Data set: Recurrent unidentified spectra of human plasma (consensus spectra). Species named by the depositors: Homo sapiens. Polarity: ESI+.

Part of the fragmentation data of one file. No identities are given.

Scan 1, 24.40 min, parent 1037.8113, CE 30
85.0291 999
513.4707 754
512.4672 552
514.4742 173
184.0738 170
60.0815 159
104.1076 100
86.0324 93
454.3979 61
453.3943 61

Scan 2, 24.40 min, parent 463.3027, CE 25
463.3029 999
184.0734 68
155.0105 37
445.3670 35
310.3103 33
171.1381 30
89.0600 29
71.0858 23
57.0701 22
133.0861 21
292.2999 19
446.3696 18
85.1014 17
179.0704 15
446.3038 15
403.3568 14
177.0911 12
81.0701 11
95.0858 10
109.1013 9
167.0706 9
83.0858 9
311.2372 8
69.0701 8
404.3603 7
97.1013 7
427.3575 7
429.3373 7

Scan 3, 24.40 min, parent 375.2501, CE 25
375.2507 999
178.2296 54
90.9763 6

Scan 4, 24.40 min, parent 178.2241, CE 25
114.9715 999
127.9798 320
55.9343 292
155.9747 260
137.9875 251
145.9904 229
132.9588 149
109.9692 115
119.0855 108
111.9683 107
150.9958 81
129.9789 68
96.9609 55
112.9667 50
114.9481 43
93.0697 39
121.1011 38
169.0063 35
137.0822 35
107.0853 34
96.9375 34
95.0854 33
135.0803 30
137.9641 30
81.0697 30
155.0002 29
105.0697 27
152.9947 27

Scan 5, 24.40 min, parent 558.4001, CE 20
229.1432 999
335.2578 239
353.2682 154
277.2160 134
295.2266 75
230.1465 63
251.1639 53
95.0853 50
223.1690 46
243.1588 44
259.2055 35
413.2535 35
171.1013 34
189.1119 33
113.0958 31
336.2613 29
505.3524 27
558.3923 25
184.0731 24
104.1067 23
197.1533 22
139.1114 22
317.2470 21
121.1009 21

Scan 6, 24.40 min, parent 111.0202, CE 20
87.0041 999
88.0043 803
97.0096 325
77.9989 123
96.0095 46
111.0203 41
56.9650 23
78.9990 21

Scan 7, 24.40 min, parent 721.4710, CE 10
721.4722 999
184.0733 14
597.4848 14
146.9817 9
705.4778 5

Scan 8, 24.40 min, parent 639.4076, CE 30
639.4075 999
184.0723 13

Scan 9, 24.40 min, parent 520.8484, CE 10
184.0733 999
178.2322 342

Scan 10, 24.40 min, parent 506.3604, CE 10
506.3606 999

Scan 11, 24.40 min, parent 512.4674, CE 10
512.4672 999

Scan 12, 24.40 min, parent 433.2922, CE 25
433.2923 999
89.0591 9
133.0854 8

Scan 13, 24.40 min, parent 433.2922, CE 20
433.2921 999
133.0852 10
319.1939 8
337.2047 8
89.0589 8
415.3202 5

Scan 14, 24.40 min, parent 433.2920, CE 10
433.2921 999
412.7768 17
413.2789 7
415.2539 7

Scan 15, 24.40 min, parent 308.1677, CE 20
308.1679 999
262.1261 93
263.1293 8

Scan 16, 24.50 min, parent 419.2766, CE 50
419.2773 999
83.0096 396
293.1356 290
112.0487 240
171.0621 220
155.0672 200
142.0593 188
333.1672 166
86.0956 112
111.0408 64
98.0330 61
57.0690 58
81.0690 57
127.0358 57
124.9990 56
95.0847 54
67.0533 52
199.0935 44
163.0147 41
69.0690 37
55.0533 36
64.0149 35
71.0846 34
93.0690 32
68.0223 30
98.9832 24
184.0725 23
347.1830 21

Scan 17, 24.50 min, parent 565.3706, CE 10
565.3711 999

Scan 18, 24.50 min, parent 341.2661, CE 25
341.2661 999

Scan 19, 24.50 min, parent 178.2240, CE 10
155.9746 999
137.9875 385
137.0821 336
114.9714 100
89.0597 64
119.0854 57
137.9642 52
129.9787 37
161.1325 36
152.9948 34
112.9667 34
136.0751 30
111.9683 26
172.9522 26
127.9796 24
169.9772 23
95.9639 23
145.9902 23
155.9334 21

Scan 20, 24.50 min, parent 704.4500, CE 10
704.4497 999
184.0733 371
133.0860 39
89.0598 23
177.1122 20
291.2320 18
185.0768 15
87.0441 14
175.0967 12
335.2579 11
221.1389 9
131.0704 8

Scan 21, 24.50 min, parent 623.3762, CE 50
623.3759 999
537.2664 540
184.0712 406
121.0625 253
86.0940 193
271.1498 172
111.0393 171
183.0608 169
93.0675 169
271.1137 168
199.0557 166
170.0529 143
91.0518 137
359.1664 129
89.0573 123
124.9976 114
95.0468 103
155.0293 101
140.0422 96
375.1613 85
577.3709 85
139.0344 81
497.2351 80
287.1086 74
227.0872 72
538.2701 63
227.1235 60
243.0821 59

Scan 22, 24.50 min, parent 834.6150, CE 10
834.6106 999
635.3831 106
184.0699 57
133.0822 13
817.5879 13
177.1087 12
636.3864 11
89.0556 6
221.1348 5

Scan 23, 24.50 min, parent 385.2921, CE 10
385.2923 999
385.3470 28
384.3345 7

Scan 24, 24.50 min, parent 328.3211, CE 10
328.3211 999
72.0809 22
283.2631 14
184.0732 8
311.2377 6

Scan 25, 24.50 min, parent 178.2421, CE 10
137.0822 999
155.9747 425
137.9641 330
137.9874 211

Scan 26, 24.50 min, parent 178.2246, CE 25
114.9716 999
137.0822 883
155.9747 663
127.9798 638
145.9903 637
132.9587 334
95.0604 295
137.9875 255
55.9345 233
119.0856 213
109.9692 195
150.9958 143
111.9683 143
95.0855 132
129.9788 130
81.0699 129
155.0001 112
169.0063 106
105.0698 102
112.9667 97
121.1011 97
93.0698 96
107.0855 90
150.0913 75
136.0753 74
67.0542 73
114.9482 71
91.0542 70

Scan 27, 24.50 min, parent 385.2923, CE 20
385.2925 999
184.0731 22
264.2684 8

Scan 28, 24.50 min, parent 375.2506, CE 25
375.2507 999
249.1102 7
335.1677 5

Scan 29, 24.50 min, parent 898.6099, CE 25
133.0888 999
291.2424 389
177.1168 181
85.1026 138
87.0455 128
57.0706 109
147.0838 103
121.0672 98
175.1011 90
165.0953 90
149.0996 68
273.2309 57
273.2116 53
117.0933 50
191.1121 48
104.1089 48
131.0731 45
73.0659 45
191.1008 43
292.2459 42
292.2244 41
163.1159 39
193.1278 38
209.1233 36
193.1164 33
209.1107 32
289.2422 31
90.0645 31

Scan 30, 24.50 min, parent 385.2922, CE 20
385.2923 999
184.0729 10

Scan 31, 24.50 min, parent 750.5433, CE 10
390.2763 999
364.2608 812
361.2733 809
387.2891 682
750.5485 666
184.0730 413
391.2801 126
609.5239 121
365.2641 100
362.2768 93
388.2921 80
359.2577 79
146.9814 74
392.2923 60
626.5227 34
185.0763 32
625.5156 29
484.2811 28
360.2617 28
386.2767 27
510.2980 26
133.0855 25
610.5264 21

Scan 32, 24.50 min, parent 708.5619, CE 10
708.5615 999
227.2006 255
184.0734 121
185.0770 18
228.2038 12
186.0781 7
359.2787 6

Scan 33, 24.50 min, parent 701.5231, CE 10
184.0730 999
701.5209 447
364.2609 72
337.2733 51
185.0764 33

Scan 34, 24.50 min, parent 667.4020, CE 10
667.4017 999
184.0726 45
133.0852 23
177.1114 15
89.0592 10
104.1062 10

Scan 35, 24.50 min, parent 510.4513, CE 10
510.4522 999
104.1070 31
184.0734 7
131.0702 7
299.1853 5

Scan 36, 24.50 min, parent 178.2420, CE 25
137.0822 999
95.0604 302
127.9798 218
114.9715 165
109.9692 132
119.0855 128
95.0855 110
81.0699 105
136.0868 100
110.0713 86
155.9747 79
133.1011 73
161.1324 68
96.9610 67
105.0698 66
93.0699 65
67.0542 63
137.9641 63
121.1011 60
91.0542 57

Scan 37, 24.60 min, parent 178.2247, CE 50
55.9342 999
68.9425 512
132.9587 391
91.0541 193
51.9397 135
79.0540 134
110.9770 124
68.0492 117
114.9714 106
127.9797 103
86.9531 101
114.9480 100
67.0540 93
96.9374 90
92.9663 89
119.0854 88
70.9416 85
105.0697 84
95.0489 75
155.9746 74
95.0601 73
145.9902 73
55.0540 69
93.0696 65
81.0696 65
109.9691 62
104.9636 60
78.9506 59

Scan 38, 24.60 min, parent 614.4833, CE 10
614.4845 999
415.2530 265
597.4591 26
133.0847 16
416.2569 15
177.1109 12
227.1993 8

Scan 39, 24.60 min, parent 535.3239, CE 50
535.3235 999
121.0638 464
449.2143 306
93.0688 255
183.0619 207
89.0586 198
170.0540 198
199.0569 197
409.1827 150
140.0434 149
271.1146 137
95.0481 132
111.0406 129
91.0531 122
271.1507 82
126.0277 82
155.0304 77
287.1095 75
139.0356 69
103.0531 65
67.0143 55
489.3182 55
105.0435 45
184.0706 42
228.0960 41
450.2178 41
86.0952 37
315.1404 35

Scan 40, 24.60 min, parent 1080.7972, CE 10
1080.7964 999
175.1284 979
233.1704 786
117.0863 778
291.2126 476
349.2547 324
59.0442 258
407.2967 250
115.0707 199
465.3386 188
523.3811 132
581.4230 104
1063.7698 89
639.4649 73
231.1549 59
367.2652 57
159.1335 56
173.1127 55
101.0913 55
697.5075 50
251.1810 48
425.3072 44
309.2233 43
157.1176 33
99.0755 32
483.3494 29
289.1969 29
755.5483 28

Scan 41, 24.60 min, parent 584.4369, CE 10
584.4367 999
227.2005 90

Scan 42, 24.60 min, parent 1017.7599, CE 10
1017.7594 999
510.3916 645
508.3760 250
511.3948 62
104.1074 60
613.4913 59
509.3796 49
611.4758 45

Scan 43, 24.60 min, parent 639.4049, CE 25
639.4422 999
639.4903 72

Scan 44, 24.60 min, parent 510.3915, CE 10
510.3917 999
104.1067 60

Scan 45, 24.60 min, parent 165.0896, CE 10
165.0897 999
124.9998 324
115.9641 38
120.0808 23
113.9634 22
124.0867 19
137.0958 10
122.0713 9
86.0962 8
147.1166 8

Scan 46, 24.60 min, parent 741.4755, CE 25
741.4776 999
184.0731 818
86.0962 262
558.4502 118
146.9817 82
394.1985 57
283.2636 47
104.1066 45
89.0593 42
614.3514 40
185.0764 39
599.5037 38
489.3552 37
490.3605 35
478.3307 34
95.0851 33
682.4422 16

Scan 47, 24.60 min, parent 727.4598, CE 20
184.0719 999
727.4597 762
337.2725 97
390.2755 28
338.2759 26

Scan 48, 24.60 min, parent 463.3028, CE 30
463.3029 999
171.1373 5

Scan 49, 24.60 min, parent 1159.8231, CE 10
1159.8225 999
510.3915 618
650.4388 567
651.4418 97
753.5371 92
184.0735 70
104.1072 55
511.3942 49
524.4073 31

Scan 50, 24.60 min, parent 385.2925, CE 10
385.2916 999
367.3362 61
184.0730 42
227.1279 24
264.2682 13

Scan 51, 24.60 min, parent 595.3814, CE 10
595.3813 999
